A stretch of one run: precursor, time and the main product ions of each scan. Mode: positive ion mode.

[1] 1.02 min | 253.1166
120.0809,100.00
162.0904,25.90
103.0546,20.52
121.0803,15.58
129.1020,13.83
152.0622,12.81
150.0541,10.77
107.0561,10.48
126.0210,9.61
169.1347,9.61
124.0496,9.46
137.0497,9.31
207.0813,9.17
150.0930,9.03

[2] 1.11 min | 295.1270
120.0802,100.00
166.0860,41.36
152.0559,41.16
129.1018,39.99
110.0709,34.42
186.1216,22.50
112.0519,19.23
147.1155,18.08
121.0865,17.11
169.1580,15.77
136.0767,15.58
231.1088,15.58
137.1079,14.61
159.1165,13.84

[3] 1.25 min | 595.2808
246.1406,100.00
126.0578,41.70
204.0839,35.62
247.1467,25.12
212.0852,20.97
229.1146,20.48
315.1317,19.26
230.0776,18.54
286.1049,18.30
443.0503,18.30
321.1421,18.05
254.1136,16.59
203.1412,16.35
231.0948,15.61

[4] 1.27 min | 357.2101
110.0714,100.00
129.1014,56.25
155.0813,26.42
157.0586,22.33
181.1037,20.28
186.0618,19.81
221.1085,19.59
133.1040,17.99
243.1475,17.99
227.1114,17.77
130.1078,17.31
218.1050,16.63
153.0663,16.17
119.0881,15.49

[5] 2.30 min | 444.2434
129.1012,100.00
216.0945,25.68
263.1118,20.61
112.0399,17.82
246.0699,17.36
150.0541,16.66
188.1091,16.20
143.1165,15.97
110.0272,15.73
136.0718,15.73
202.0860,15.05
199.0767,14.82
325.1515,14.82
187.1084,14.59

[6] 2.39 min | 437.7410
155.0812,100.00
127.0864,40.84
120.0819,20.00
126.0544,20.00
156.0847,17.64
265.1148,17.08
252.1304,16.11
227.1102,14.86
172.0686,14.59
273.1169,14.59
274.1009,14.59
128.0913,13.89
256.0857,13.75
97.0318,13.20

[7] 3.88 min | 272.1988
213.1258,100.00
147.0798,92.63
272.1981,76.90
215.1394,74.56
171.0781,45.73
159.0793,33.15
198.1016,30.98
214.1243,25.46
173.0921,22.78
216.1439,17.42
135.0789,17.25
95.1127,13.90
107.0906,13.90
158.0716,13.56

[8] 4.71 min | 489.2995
489.2968,100.00
470.2835,34.94
413.2675,33.02
432.2710,10.15
414.2639,9.79
415.2744,9.79
120.0795,9.52
471.2896,8.41
126.0968,8.32
235.1222,6.68
474.2067,6.40
183.0699,6.31
223.1063,6.31
429.7178,6.31

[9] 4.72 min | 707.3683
229.1528,100.00
246.0875,29.57
345.1630,22.97
373.1855,21.17
230.1547,18.51
133.0858,12.98
120.0784,11.70
247.0907,11.17
265.1568,8.94
244.1064,8.19
412.2811,8.09
230.1924,7.98
118.0860,7.76
572.8122,7.56

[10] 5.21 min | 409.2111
172.0379,100.00
190.0484,52.73
335.1367,20.86
173.0409,16.89
191.0496,11.71
353.1480,9.10
164.1050,8.98
281.0929,7.02
110.0688,4.21
336.1366,4.08
337.1383,3.59
146.0682,3.51
147.1223,3.10
172.0761,3.10

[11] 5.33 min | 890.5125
229.1519,100.00
230.1545,40.92
698.4012,18.58
572.3049,15.49
686.8474,15.04
485.2343,14.60
527.7410,14.60
452.2736,14.16
853.9705,13.94
183.1479,13.72
333.2262,13.50
269.1725,13.05
290.1675,13.05
120.0880,12.83

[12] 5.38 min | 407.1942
172.0378,100.00
190.0486,63.67
333.1204,27.25
162.0882,25.10
173.0408,23.96
191.0530,15.64
334.1149,15.26
352.1314,14.12
351.1327,14.00
190.0794,13.75
110.0737,9.46
291.1672,9.46
336.2581,9.46
106.0708,8.58

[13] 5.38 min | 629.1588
453.1240,100.00
629.1562,31.10
454.1207,22.78
611.1503,21.85
593.1251,14.10
173.1250,11.91
437.1847,11.21
140.1384,9.13
453.2223,8.56
455.1241,8.44
120.0967,8.09
435.1169,7.86
227.0665,7.75
454.1992,7.75

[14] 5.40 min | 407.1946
172.0369,100.00
190.0480,42.11
332.1313,16.38
333.1186,14.36
351.1346,13.42
339.2219,12.48
173.0448,12.01
144.0464,11.86
231.1644,11.86
188.2236,11.54
115.0814,11.39
156.9640,11.39
164.8375,10.77
266.9529,10.61

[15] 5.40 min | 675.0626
184.0721,100.00
671.4752,15.28
672.4762,15.28
185.0730,14.14
120.0823,12.89
118.0862,12.68
457.2646,11.02
199.1075,9.88
437.1884,8.73
229.1373,8.00
386.7354,7.90
274.1852,7.79
350.1971,7.69
340.1939,7.59

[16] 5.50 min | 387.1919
175.0129,100.00
331.1277,29.57
231.0757,23.13
176.0170,17.37
275.0671,14.61
277.0759,12.08
132.0650,9.09
245.1820,8.51
242.1320,8.28
228.9845,7.94
303.1457,7.94
211.2004,7.82
213.0300,7.82
177.0199,7.59

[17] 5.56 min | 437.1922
437.1930,100.00
303.1181,22.72
169.1734,8.70
135.0059,7.37
352.9289,7.37
97.1041,7.27
130.0511,7.27
237.1655,7.27
156.0737,7.06
239.1133,7.06
410.2470,7.06
181.1064,6.96
107.0824,6.65
304.1189,6.55

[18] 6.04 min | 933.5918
480.3084,100.00
454.2891,83.20
518.3196,63.23
481.3121,33.20
339.2855,30.59
478.2905,24.44
453.1209,22.57
436.2854,21.83
686.0405,14.73
174.1345,14.18
294.3099,14.18
520.3533,14.18
455.2917,13.81
496.3384,13.24

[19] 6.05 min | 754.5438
754.5471,100.00
437.1942,25.37
242.1507,21.19
382.2690,19.91
467.3591,19.58
495.3491,17.33
261.1969,16.21
184.0683,15.89
227.1804,15.89
110.0705,14.28
129.1235,13.96
129.1009,13.16
487.3185,13.16
120.0815,12.52

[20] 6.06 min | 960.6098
480.3066,100.00
437.1903,32.18
339.2874,29.03
481.3122,25.34
462.2982,20.59
438.1937,18.19
463.3004,15.42
543.3193,11.29
524.2637,11.16
340.2879,9.37
478.2986,6.90
454.2966,6.41
439.1970,6.29
520.3364,5.80

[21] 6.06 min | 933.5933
480.3053,100.00
454.2896,64.16
518.3218,62.16
313.2677,50.68
339.2885,47.12
496.3445,34.30
358.1675,31.64
481.3127,30.76
455.2930,28.10
436.2763,24.34
519.3231,23.23
314.2782,21.24
462.2972,17.48
99.0568,16.81

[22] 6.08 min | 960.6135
480.3068,100.00
481.3082,32.76
437.1908,23.44
462.2976,20.65
339.2876,16.35
438.1955,11.54
496.3371,10.22
438.2955,8.14
518.3210,7.93
340.2891,7.65
482.3146,7.30
504.2899,6.47
184.0724,6.40
439.1888,6.05

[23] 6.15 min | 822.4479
302.3043,100.00
284.2912,21.45
303.3077,13.68
184.0718,9.39
301.1383,7.42
304.3127,6.54
523.3846,6.40
232.8205,6.20
518.3239,6.06
284.1899,5.51
94.8996,5.24
531.0889,5.24
436.1823,5.17
123.9743,5.11

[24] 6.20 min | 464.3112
292.2976,100.00
310.3082,75.20
293.2974,36.45
313.2725,18.75
325.2701,16.04
295.3203,15.83
184.0773,15.42
290.2770,15.42
112.1116,15.21
464.3130,15.00
137.0103,14.38
149.0892,14.17
97.1013,13.75
165.1058,13.75

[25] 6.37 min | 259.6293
136.9303,100.00
154.9402,47.05
172.9502,38.55
210.9642,37.65
192.9547,26.76
118.9184,18.82
190.9568,16.24
123.0818,14.94
162.9469,14.39
118.0774,13.46
122.9143,10.88
241.0785,10.70
244.1126,10.70
119.0860,10.33

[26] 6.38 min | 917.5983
480.3080,100.00
438.2943,81.79
339.2861,47.49
481.3117,45.80
340.2934,35.28
482.3119,23.45
544.3398,15.43
462.2961,14.12
616.1734,12.83
439.2991,12.23
463.3007,9.92
104.1067,9.52
284.3000,9.42
545.3391,9.32

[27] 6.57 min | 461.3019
312.2718,100.00
162.0208,72.85
292.2968,70.17
310.3094,58.50
313.2703,35.08
112.0399,33.40
254.2825,33.01
269.2282,25.85
155.0078,22.07
144.0099,21.89
398.2718,21.89
116.0146,21.13
184.0717,19.25
119.0903,15.47

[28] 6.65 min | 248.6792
127.0328,100.00
230.0959,28.61
186.1054,16.49
153.1304,15.87
126.1706,15.23
169.1296,13.78
128.0957,13.15
125.0878,12.94
146.0275,12.52
124.0907,12.11
123.0929,11.90
143.0312,11.90
125.0589,11.69
153.0025,11.69

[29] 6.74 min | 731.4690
382.2673,100.00
467.3578,40.16
184.0714,30.91
268.2262,22.88
495.3533,19.42
237.1186,17.18
200.1408,15.03
269.2299,13.35
240.1259,13.07
468.3664,13.07
383.2726,11.77
120.0808,11.58
228.1302,10.74
261.1552,10.46

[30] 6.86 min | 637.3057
581.2397,100.00
582.2407,30.62
637.3121,30.40
393.0866,29.30
184.0694,24.01
123.1194,15.20
319.2289,15.20
361.1774,14.98
215.0980,14.76
583.2802,14.76
234.2058,14.32
542.2420,14.10
452.3415,13.88
159.1181,13.66

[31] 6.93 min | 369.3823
324.3237,100.00
325.3298,31.91
127.1458,11.44
326.3365,9.48
99.0508,8.06
125.0633,7.95
146.1094,7.73
230.1381,7.62
102.0604,7.51
227.1385,6.97
137.1331,6.86
144.0818,6.86
182.9973,6.86
210.9694,6.86

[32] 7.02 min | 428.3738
324.3230,100.00
428.3728,33.69
325.3270,32.37
311.2841,16.77
129.0986,16.38
111.1166,15.99
156.1367,14.95
144.1018,14.05
174.1439,13.13
287.1515,11.96
267.2594,11.57
175.1482,10.93
121.0994,9.88
67.0821,9.63

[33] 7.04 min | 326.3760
326.3754,100.00
186.2203,62.70
184.0726,16.19
187.2215,12.61
121.1007,8.94
124.9973,8.68
236.2321,7.69
123.1214,7.34
113.0963,6.53
146.0212,6.08
119.0886,5.90
184.2039,5.81
128.8435,5.73
139.0064,5.73

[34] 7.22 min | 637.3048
581.2400,100.00
582.2463,41.14
525.1786,40.70
637.3037,31.27
526.1847,23.80
184.0706,18.31
393.0842,13.94
525.2349,13.24
295.1078,11.83
353.2624,11.83
469.1194,11.69
108.0553,10.71
214.1366,10.28
296.1673,10.00

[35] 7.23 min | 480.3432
308.3269,100.00
326.3410,30.18
133.0866,19.35
155.0091,18.57
309.3321,14.50
292.1377,13.93
440.8311,12.77
181.1597,12.38
216.1132,12.38
218.1459,12.19
265.2697,11.99
312.1086,11.80
264.2702,11.41
98.9877,11.22

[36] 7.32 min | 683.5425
353.2645,100.00
354.2674,15.43
184.0737,11.98
316.2208,6.03
353.3246,5.72
354.3198,5.72
499.2763,5.72
428.2894,5.40
471.2076,5.25
639.2932,5.25
102.0705,5.17
191.1035,5.01
221.1571,4.86
583.2449,4.78

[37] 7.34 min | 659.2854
659.2870,100.00
184.0691,21.03
331.2228,16.44
370.3618,16.06
335.1668,15.30
366.2724,14.92
285.9540,13.57
353.2664,13.38
140.1409,13.20
284.2792,13.00
186.0837,11.85
267.1260,11.85
313.0229,11.85
169.0443,11.66

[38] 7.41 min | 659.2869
659.2859,100.00
142.0295,19.86
205.1208,19.62
184.0747,18.68
582.2562,17.26
133.0880,15.84
302.1464,15.60
274.0958,15.37
341.1980,15.12
342.1606,15.12
370.7595,14.89
230.1441,14.66
361.1922,14.66
476.3820,14.66

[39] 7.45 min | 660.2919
660.2878,100.00
184.0708,93.33
204.0887,50.90
354.2693,35.72
272.1286,31.70
415.1778,31.70
372.7486,30.80
353.2660,29.02
290.1066,28.13
304.2633,28.13
397.1914,28.13
564.5215,28.13
584.3464,28.13
124.0872,27.68

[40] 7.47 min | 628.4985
133.0845,100.00
349.2124,24.68
415.2505,23.06
177.1105,19.04
184.0690,16.16
219.1720,14.66
327.2072,13.78
221.1357,10.65
353.2705,9.40
361.2061,9.40
298.0551,8.90
135.0983,8.27
362.7655,8.27
418.8473,8.27

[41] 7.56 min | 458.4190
174.1461,100.00
325.3073,51.36
156.1383,40.93
116.1050,20.66
326.3112,19.51
175.1481,18.35
98.0957,17.76
259.1160,16.80
321.1671,14.87
199.0654,14.10
136.1111,13.52
338.1974,12.74
448.5190,12.55
210.0609,12.36

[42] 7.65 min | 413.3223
413.3210,100.00
184.0726,10.30
95.0836,10.16
123.1155,9.88
252.1844,9.59
155.1092,9.31
120.0683,9.17
157.1383,9.17
147.1150,9.03
194.1544,9.03
231.1552,9.03
353.2380,8.75
114.0920,8.61
116.0215,8.32

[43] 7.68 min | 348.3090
184.0726,100.00
262.2504,48.07
125.0008,35.52
123.1170,32.84
313.2693,16.25
109.1018,16.08
263.2587,15.75
185.0788,15.25
117.0772,12.73
149.1325,12.23
95.0869,11.90
107.0895,11.39
128.0618,11.39
136.1203,11.39

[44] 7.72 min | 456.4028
456.4057,100.00
157.1211,92.58
189.1248,90.14
123.0422,86.43
420.3624,86.43
120.0850,85.21
175.1537,85.21
207.1358,81.49
293.2538,81.49
165.0496,80.22
245.1449,80.22
237.7723,79.00
254.1425,79.00
109.0661,76.56

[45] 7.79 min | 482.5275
482.5237,100.00
168.0565,41.31
254.2811,36.87
226.2480,29.25
184.0704,29.03
464.5179,23.10
465.5190,22.88
170.0545,22.46
258.2811,17.37
125.1011,16.10
399.2859,14.62
155.9198,14.20
290.0930,13.98
185.1195,13.77

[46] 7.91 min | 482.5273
482.5249,100.00
170.0560,29.96
184.0711,24.50
254.2811,22.07
157.0461,20.64
226.2512,20.45
282.3148,16.80
480.5122,16.60
258.2783,16.39
125.1343,14.58
230.2518,14.37
258.0131,13.77
462.7876,13.77
212.1227,13.35

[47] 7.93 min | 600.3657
138.0556,100.00
168.0639,91.21
204.0845,67.48
492.4720,46.36
264.2681,31.27
186.0754,30.40
475.4602,23.24
366.1401,17.33
236.2321,14.58
187.0777,14.32
169.0663,14.20
474.4688,12.56
265.2666,11.30
217.0553,10.55

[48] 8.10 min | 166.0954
124.0861,100.00
119.0729,14.82
109.0764,12.87
124.0517,12.08
131.0573,11.69
125.0855,10.92
110.0834,10.14
137.1031,10.14
123.0787,9.36
103.0547,9.16
107.0598,8.58
123.1391,7.21
107.1009,4.87

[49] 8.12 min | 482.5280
482.5264,100.00
258.2762,14.36
464.5110,11.29
184.0744,10.20
282.3125,9.50
480.5092,9.41
95.0875,7.72
138.0334,7.53
465.5119,7.23
182.1834,7.13
75.0182,6.73
418.3186,6.63
317.1899,6.54
330.7091,6.54

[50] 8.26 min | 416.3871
416.3864,100.00
184.0750,7.71
150.0911,7.04
111.0788,5.34
116.0751,5.16
121.0658,5.04
151.1005,4.86
398.2975,4.86
401.7444,4.79
134.0322,4.31
189.1242,4.19
251.7523,4.06
353.3064,3.94
165.1695,3.88

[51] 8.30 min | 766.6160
221.1729,100.00
250.1758,77.98
184.0716,65.53
222.1769,19.31
266.1703,17.08
408.3055,14.32
251.1780,14.05
220.1645,11.20
362.2995,10.08
185.0750,9.54
206.1491,8.45
249.1647,8.39
294.1636,7.50
236.1607,7.16

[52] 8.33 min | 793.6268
221.1730,100.00
250.1761,84.77
184.0710,64.45
266.1709,26.10
168.0647,19.30
222.1759,17.93
204.0845,15.62
185.0752,15.34
362.2986,14.51
249.1669,13.94
186.0738,13.56
251.1814,12.37
366.1360,11.59
520.5005,10.93

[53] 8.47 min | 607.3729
138.0540,100.00
204.0857,82.52
506.4940,69.82
168.0640,58.40
366.1407,47.85
165.0922,46.56
186.0749,45.26
250.2537,35.35
139.0588,25.00
251.2584,18.10
133.0903,16.81
489.4899,15.94
184.0987,15.09
295.1800,15.09

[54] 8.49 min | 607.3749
138.0547,100.00
204.0821,71.04
366.1376,70.56
168.0658,55.03
165.0886,51.42
186.0757,43.41
184.0697,31.79
506.4885,29.71
126.0521,23.51
169.0696,23.51
264.2688,20.67
507.4845,19.90
250.2499,18.86
144.0238,18.09

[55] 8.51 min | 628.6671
366.1375,100.00
274.0882,97.66
168.0638,84.91
204.0858,82.23
292.0985,35.57
197.0419,33.40
264.2632,29.96
520.4983,28.49
367.1405,24.13
121.0289,20.69
138.0546,20.32
256.0828,18.51
276.1010,18.15
186.0741,16.52

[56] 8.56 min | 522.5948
522.5952,100.00
350.3755,45.83
184.0703,12.38
368.3856,9.17
519.8796,9.17
315.2245,8.57
223.1745,8.22
351.3783,8.09
305.2084,7.62
250.2563,7.26
446.3577,7.26
98.0957,7.14
124.9988,7.03
369.3998,7.03

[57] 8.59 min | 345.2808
184.0714,100.00
250.2508,42.60
185.0775,12.23
251.2539,7.93
264.2656,5.92
124.9996,5.74
256.2628,4.82
213.9507,3.24
84.8747,3.16
186.0347,3.02
217.8322,2.98
309.0753,2.98
195.1946,2.94
121.0986,2.89

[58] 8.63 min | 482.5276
482.5264,100.00
254.2829,26.49
258.2741,18.95
464.5166,13.28
282.3139,12.15
480.5097,11.77
286.3045,10.27
230.2484,7.85
465.5193,7.47
233.0936,6.11
198.0879,5.36
111.1161,5.28
464.9244,5.28
95.0895,4.83

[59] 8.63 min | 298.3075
298.3056,100.00
116.1100,37.50
102.0914,22.12
165.1184,19.04
171.1232,16.15
210.0840,13.27
277.7283,13.07
107.0845,11.92
229.2434,11.92
228.2333,11.73
144.1409,11.54
244.7683,11.54
128.1046,11.15
161.1378,11.15

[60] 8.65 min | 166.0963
124.0879,100.00
125.0864,23.29
123.0554,14.61
146.0683,13.46
116.0601,11.87
107.0475,11.65
151.1201,11.65
106.0647,9.59
152.0623,6.85

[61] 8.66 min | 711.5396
184.0712,100.00
652.4621,47.49
204.0842,35.25
528.4716,27.08
144.0630,20.78
186.0755,20.03
653.4735,16.32
366.1406,15.21
188.0956,14.47
168.0697,14.10
427.2368,13.17
406.4435,12.99
597.4291,12.99
264.2652,12.61

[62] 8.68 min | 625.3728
264.2674,100.00
622.0287,94.14
623.0321,51.51
204.0847,46.85
168.0640,41.99
502.4980,37.72
265.2708,31.64
138.0553,29.81
366.1372,28.81
167.0315,28.59
274.0899,25.37
520.5123,24.95
616.3715,24.13
215.0556,23.33

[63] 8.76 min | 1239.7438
366.1371,100.00
1227.7460,12.87
366.0898,12.52
732.5892,11.30
528.1946,10.78
204.0774,9.91
691.2463,9.91
140.0703,9.74
168.0637,9.74
366.2163,9.74
368.1522,9.39
705.5818,8.70
844.6041,8.70
692.2762,8.52

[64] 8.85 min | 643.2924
643.2880,100.00
320.1525,22.01
268.9767,20.50
133.0863,19.36
184.0726,18.59
321.1564,14.42
280.1530,13.85
391.2954,13.66
234.1480,13.28
640.9283,13.10
193.0283,12.71
220.2267,12.71
271.1490,12.71
379.2044,12.15

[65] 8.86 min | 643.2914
643.2910,100.00
322.1617,11.82
262.1420,10.05
236.1167,7.90
184.0689,7.81
281.1287,7.54
510.1898,7.54
391.3072,6.98
423.3503,6.70
148.0882,6.60
279.0049,6.60
253.0374,6.51
302.1462,6.32
182.0814,6.23

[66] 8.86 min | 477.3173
477.3176,100.00
153.0530,73.00
171.0627,62.26
365.1918,19.35
417.2884,17.43
175.1456,15.71
184.0753,14.17
305.1701,14.17
141.0575,13.02
256.2570,12.83
135.0480,12.45
155.0696,12.26
156.0687,12.26
450.8625,12.26

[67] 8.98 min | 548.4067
376.3893,100.00
394.4006,31.86
377.3948,28.71
155.0090,23.62
395.4051,12.78
474.3675,12.50
530.3865,11.26
385.2860,11.13
179.0683,10.71
110.1063,10.30
321.3235,9.89
394.4675,9.61
475.3828,9.61
245.0946,9.34

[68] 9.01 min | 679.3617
184.0718,100.00
185.0768,15.92
338.3360,10.51
339.3416,8.54
335.1725,8.39
491.3087,8.25
212.2011,6.64
413.2601,6.42
677.4102,6.35
149.0239,5.98
321.3134,5.91
198.1941,5.69
509.1849,5.62
621.3063,5.47

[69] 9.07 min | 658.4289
184.0723,100.00
658.4279,33.57
292.1477,15.64
599.4061,8.36
138.0535,6.87
246.1451,6.45
488.3619,5.95
348.1510,5.79
225.2643,5.71
405.2906,5.38
391.3205,5.29
279.9791,5.21
321.0999,5.13
522.4670,5.13

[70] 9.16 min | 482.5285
482.5280,100.00
480.5113,88.92
254.2820,16.19
282.3152,15.15
464.5186,13.33
226.2515,11.93
326.2868,9.49
256.2595,7.68
257.2695,6.56
172.0797,6.49
176.1029,6.42
434.4316,5.79
326.3352,5.72
379.1309,5.65

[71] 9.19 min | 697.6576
360.3222,100.00
361.3246,31.93
184.0717,13.13
362.3238,3.45
123.1165,2.48
577.5268,2.19
363.2850,2.12
360.8620,2.08
360.9871,2.06

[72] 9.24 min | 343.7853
184.0728,100.00
264.2661,53.27
265.2702,26.32
284.2898,19.49
325.3056,17.59
185.0790,12.04
296.2567,11.72
125.0389,11.10
177.1242,10.62
341.3949,10.62
115.0196,9.99
195.1141,9.99
226.1839,9.99
263.2440,9.99

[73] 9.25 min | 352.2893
184.0716,100.00
264.2664,50.83
185.0758,12.03
265.2712,11.28
256.2622,4.24
109.1042,3.39
225.0950,3.00
151.1518,2.71
124.9989,2.61
266.2704,2.41
223.1455,2.22
166.0659,2.05
123.1208,2.02
126.0053,2.02

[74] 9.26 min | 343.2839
184.0708,100.00
264.2667,52.98
265.2722,41.24
341.3700,22.55
97.1003,19.85
125.0043,16.19
121.0605,15.80
281.2209,15.42
167.0705,13.87
255.1639,13.87
185.0845,13.10
169.1296,12.92
98.1135,12.72
142.1244,12.33

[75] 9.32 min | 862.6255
520.5076,100.00
184.0740,69.78
264.2675,59.57
265.2712,29.49
599.4994,27.03
538.5233,26.83
521.5124,26.66
527.2945,24.39
581.2453,22.88
415.1716,22.30
725.5519,21.74
265.1604,20.41
381.3332,18.71
726.5566,18.53

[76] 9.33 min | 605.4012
605.3994,100.00
493.2743,29.54
184.0760,15.55
226.0751,13.98
490.3056,13.40
207.0695,12.98
225.0693,12.70
125.0880,10.27
225.1243,9.99
420.3589,9.84
179.0796,8.84
251.1237,8.84
130.0946,8.70
198.0799,8.70

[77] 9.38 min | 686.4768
184.0724,100.00
251.0904,40.77
269.0998,32.25
325.1600,20.78
308.1504,14.71
326.1681,13.55
251.1205,11.35
174.8986,10.19
223.0927,10.19
205.0811,9.68
252.0943,9.03
269.1478,8.91
337.2743,8.51
677.9478,8.51

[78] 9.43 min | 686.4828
184.0724,100.00
251.0882,74.22
269.1011,57.57
308.1470,24.41
325.1658,23.90
549.4872,20.03
189.0865,18.35
309.1524,17.68
270.1044,17.00
388.8494,16.66
252.0913,16.16
290.1339,13.81
326.1641,12.96
307.1425,12.46

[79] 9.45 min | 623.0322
623.0286,100.00
415.9679,33.71
477.9972,31.88
621.4410,29.72
177.0157,26.09
514.7392,23.93
195.0974,22.84
535.6472,22.84
621.5043,22.84
282.3135,21.01
308.2964,21.01
540.0224,21.01
399.2063,20.65
286.3102,19.93

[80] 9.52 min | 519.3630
519.3665,100.00
407.2358,65.19
264.2719,15.28
277.2417,13.44
123.1172,12.52
236.1201,12.52
183.0619,12.34
296.1167,11.97
516.3907,11.42
133.0629,11.05
259.1707,10.86
459.3824,10.50
237.9041,9.94
468.7471,9.94

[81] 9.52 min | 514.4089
181.0480,100.00
199.0571,32.81
109.0652,31.98
182.0535,15.48
125.0624,14.45
137.0598,13.94
119.8638,12.24
215.1301,12.24
145.0971,11.74
154.0492,11.74
111.1162,11.57
91.0553,10.88
180.9836,10.88
371.3419,10.88

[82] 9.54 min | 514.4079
181.0481,100.00
109.0667,18.29
153.0517,13.71
234.1053,12.79
198.9702,12.43
182.0510,12.25
176.0729,11.70
123.0796,10.97
184.0691,10.97
200.0614,10.78
265.1762,10.78
366.3294,10.60
144.8529,10.24
150.1028,10.24

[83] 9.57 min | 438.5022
438.5013,100.00
185.0925,13.56
193.1229,12.66
106.9714,11.93
116.0623,11.21
260.1411,11.21
365.2155,11.03
121.1008,10.67
140.0914,10.49
184.0690,9.77
119.0816,9.58
237.1443,9.41
405.3702,9.41
109.0993,9.22

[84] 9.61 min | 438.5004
438.5031,100.00
97.0983,14.50
242.2837,10.60
109.1073,10.20
297.1368,9.39
275.2759,8.99
294.3065,8.59
214.2463,8.19
279.2709,8.19
124.0806,7.79
107.0845,7.52
148.1150,7.52
143.0857,7.39
366.3675,7.39

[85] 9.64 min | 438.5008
438.5013,100.00
242.2869,21.75
381.3756,13.27
394.6605,11.49
184.0773,9.58
332.1497,9.58
432.0163,9.58
214.2539,9.44
127.1459,8.89
136.1252,8.89
265.2120,8.48
148.0885,8.34
315.1508,8.34
347.2724,8.21

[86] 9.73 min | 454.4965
454.4973,100.00
226.2509,21.37
254.2816,18.75
258.2778,12.15
436.4923,10.50
419.3858,9.45
259.2797,8.03
437.4847,7.28
282.3059,6.08
241.2825,5.25
255.2851,5.25
123.0356,5.03
149.0237,4.73
265.0988,4.65

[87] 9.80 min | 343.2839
184.0724,100.00
264.2645,54.64
341.3552,29.03
265.2729,28.17
185.0728,22.36
142.1265,18.49
114.1408,15.70
283.1538,15.48
211.2061,15.05
151.1101,14.62
212.1662,14.62
184.1106,14.40
97.1060,14.20
125.0610,14.20

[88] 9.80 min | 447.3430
447.3436,100.00
149.0224,27.88
97.0807,14.82
289.1287,14.82
203.1044,13.94
404.3219,13.94
185.1194,13.29
389.8961,13.07
401.2725,13.07
445.1824,12.20
130.1599,11.77
273.1787,11.55
194.0990,11.11
389.3468,11.11

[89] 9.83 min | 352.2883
184.0724,100.00
264.2661,50.88
265.2682,11.82
185.0731,10.87
124.9993,7.13
256.2622,5.19
266.2691,4.23
109.0995,3.39
350.2361,3.03
124.9566,2.65
225.1088,2.61
350.3086,2.58
258.9785,2.47
304.2368,2.40

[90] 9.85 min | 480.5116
480.5149,100.00
258.2769,10.32
226.2567,9.55
284.2916,8.51
286.3092,7.95
153.0552,7.11
464.5168,7.04
254.2842,5.93
228.2300,5.86
135.1252,5.65
256.2191,5.16
201.9901,5.02
98.1010,4.88
163.1475,4.81

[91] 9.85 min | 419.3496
153.0542,100.00
125.0576,11.82
154.0580,11.48
141.0523,7.34
419.3530,6.73
111.0477,5.30
109.1056,4.89
139.1121,4.82
171.1779,4.82
417.2910,4.69
123.1150,4.55
376.3535,4.42
292.3083,4.28
216.9180,4.21

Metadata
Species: Homo sapiens
Acquired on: maXis
Preparation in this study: Sputum metabolites extracted with ethyl acetate and methanol; LC-MS/MS on a maXis qTOF; molecular networking in GNPS.
Material: sputum
Clinical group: cystic fibrosis
Dataset: Rapid Response CF94
Tags: Cystic Fibrosis
MassIVE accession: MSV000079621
